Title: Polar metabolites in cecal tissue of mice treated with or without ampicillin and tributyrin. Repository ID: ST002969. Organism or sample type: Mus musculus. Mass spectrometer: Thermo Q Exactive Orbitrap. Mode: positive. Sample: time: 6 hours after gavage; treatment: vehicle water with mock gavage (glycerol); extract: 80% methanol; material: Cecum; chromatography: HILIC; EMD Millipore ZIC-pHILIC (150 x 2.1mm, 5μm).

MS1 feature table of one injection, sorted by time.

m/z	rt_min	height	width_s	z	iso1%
281.103	15.51	1.0e5	31	-	-
198.097	15.51	1.0e5	13	-	-
311.160	15.51	9.4e4	10	-	-
132.065	15.51	7.7e4	156	-	-
92.070	15.51	7.4e4	69	-	-
254.150	15.51	7.1e4	13	-	-
252.108	15.51	7.0e4	56	-	-
444.152	15.51	7.4e4	17	1	14
144.618	15.54	1.7e5	17	-	-
110.071	15.54	1.3e5	36	-	-
126.022	15.54	1.0e5	31	-	-
170.058	15.54	9.9e4	35	-	-
250.082	15.54	8.2e4	15	-	-
248.113	15.54	6.5e4	21	-	-
328.695	15.54	6.3e4	8	-	-
449.107	15.54	7.5e4	17	-	-
144.065	15.57	5.2e5	15	1	7
250.051	15.57	4.8e5	25	-	-
335.064	15.57	4.0e5	17	1	12
310.113	15.57	3.1e5	17	1	16
306.129	15.57	2.5e5	29	-	-
277.103	15.57	2.3e5	38	-	-
261.156	15.57	2.2e5	13	-	-
314.134	15.57	1.7e5	15	-	-
147.113	15.57	9.9e4	25	-	-
156.065	15.57	6.5e4	112	-	-
178.009	15.57	6.4e4	13	-	-
527.159	15.58	1.7e5	19	1	19
543.133	15.58	8.4e4	17	1	24
448.193	15.58	6.8e4	15	1	18
202.071	15.60	4.9e5	13	1	11
187.019	15.60	2.2e5	19	-	-
136.097	15.60	1.8e5	31	-	-
98.060	15.60	1.3e5	21	-	-
283.103	15.60	8.7e4	21	-	-
238.092	15.60	8.1e4	23	-	-
146.081	15.60	7.9e4	239	-	-
194.102	15.60	7.7e4	15	-	-
559.096	15.61	1.6e5	19	-	-
456.201	15.61	1.1e5	15	1	19
